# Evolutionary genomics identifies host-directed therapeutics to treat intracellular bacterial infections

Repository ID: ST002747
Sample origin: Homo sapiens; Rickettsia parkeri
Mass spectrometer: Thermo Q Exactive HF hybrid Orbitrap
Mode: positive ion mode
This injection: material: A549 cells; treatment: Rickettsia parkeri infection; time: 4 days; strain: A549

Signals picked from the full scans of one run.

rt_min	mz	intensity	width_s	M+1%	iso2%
10.13	313.143	8.7e5	7	-	-
10.13	905.783	8.6e5	6	-	-
10.14	1499.068	8.6e6	6	78	40
10.14	550.491	3.7e6	12	-	-
10.14	999.822	3.3e6	13	-	-
10.14	548.476	2.5e6	9	-	-
10.14	896.823	9.4e5	2	-	-
10.14	1504.021	8.5e5	6	-	-
10.15	301.793	6.5e6	6	-	-
10.15	349.205	1.0e6	5	-	-
10.15	822.072	1.2e6	7	-	-
10.15	819.392	1.1e6	3	-	-
10.15	820.298	1.0e6	2	-	-
10.16	973.805	8.2e6	14	-	-
10.16	998.817	4.9e6	13	-	-
10.16	355.288	9.0e5	9	-	-
10.16	916.779	8.1e5	4	-	-
10.17	907.844	1.9e6	10	-	-
10.18	820.666	2.2e6	8	62	-
10.18	847.199	1.6e6	2	63	-
10.18	1444.025	1.4e6	6	-	-
10.18	1466.006	1.4e6	6	-	-
10.18	549.488	1.1e7	12	-	-
10.18	1461.053	1.1e7	7	86	45
10.18	852.711	8.9e6	10	-	-
10.18	547.472	6.5e6	8	-	-
10.18	885.773	6.3e6	15	-	-
10.18	867.684	3.0e6	11	-	-
10.18	847.683	2.0e6	3	-	-
10.18	551.496	1.1e6	7	-	-
10.18	869.690	9.3e5	8	-	-
10.18	820.325	8.5e5	3	-	-
10.18	480.280	8.1e5	14	-	-
10.19	575.503	9.8e6	14	43	-
10.19	980.806	3.0e6	6	87	-
10.19	1464.062	1.8e6	6	-	-
10.20	847.213	1.4e6	4	-	-
10.20	1467.010	1.2e6	6	-	-
10.20	868.688	1.7e6	10	-	-
10.20	845.339	1.5e6	3	-	-
10.21	884.770	1.0e7	15	-	-
10.21	932.855	8.9e6	12	-	-
10.21	601.519	1.8e6	13	-	-
10.22	846.830	3.5e6	6	-	-
10.22	573.488	1.8e6	10	-	-
10.22	1051.913	1.6e6	8	93	-
10.22	848.151	1.3e6	7	59	-
10.22	1078.931	9.7e5	5	-	-
10.23	853.714	2.8e6	9	-	-
10.23	1487.067	1.6e6	6	82	-
10.23	662.572	9.4e5	14	-	-
10.23	902.817	9.6e6	13	59	-
10.23	301.796	3.3e6	4	-	-
10.23	1024.831	3.1e6	6	-	-
10.23	933.857	2.0e6	11	26	-
10.23	866.759	1.4e6	5	-	-
10.23	783.726	8.5e5	9	-	-
10.24	877.726	8.8e6	18	56	18
10.24	872.870	2.1e6	14	65	-
10.24	960.801	1.8e6	13	-	-
10.24	872.850	1.7e6	13	-	-
10.25	928.779	1.7e6	3	78	-
10.26	610.541	1.2e6	6	-	-
10.26	1025.837	2.1e6	6	-	-
10.26	393.231	9.4e5	18	-	-
10.27	986.818	1.5e6	5	75	-
10.27	894.702	1.4e6	6	30	-
10.27	752.713	1.1e6	6	-	-
10.28	910.786	7.0e6	16	64	-
10.28	927.742	5.7e6	8	-	-
10.28	901.728	2.0e6	7	66	-
10.28	1427.992	1.5e6	8	98	-
10.28	1050.848	1.2e6	6	77	-
10.28	602.523	8.5e5	13	-	-
10.29	1407.016	2.3e6	4	41	-
10.29	782.724	1.6e6	11	-	-
10.29	967.852	2.9e6	6	-	-
10.29	230.692	1.6e6	7	-	-
10.30	230.950	1.2e6	7	-	-
10.31	1006.880	1.1e7	6	69	-
10.31	1033.899	5.7e6	7	-	-
10.31	928.744	3.9e6	6	-	-
10.31	981.867	3.0e6	6	-	-
10.31	778.728	2.4e6	8	-	-
10.31	1406.010	2.3e6	5	-	-
10.31	230.699	1.7e6	6	-	-
10.31	943.715	1.4e6	7	-	-
10.31	230.943	1.1e6	5	-	-
10.31	488.406	9.2e5	17	-	-
10.32	1018.880	7.2e6	6	83	-
10.32	301.786	2.0e6	6	-	-
10.32	852.748	1.9e6	3	78	-
10.32	1454.007	1.4e6	7	90	-
10.32	1434.037	1.4e6	6	-	-
10.32	978.848	3.5e6	7	51	-
10.32	904.777	2.9e6	9	-	-
10.32	640.587	1.0e6	13	-	-
10.32	690.618	8.8e5	4	-	-
10.33	809.743	9.4e6	8	31	7
10.33	1032.896	7.5e6	7	-	-
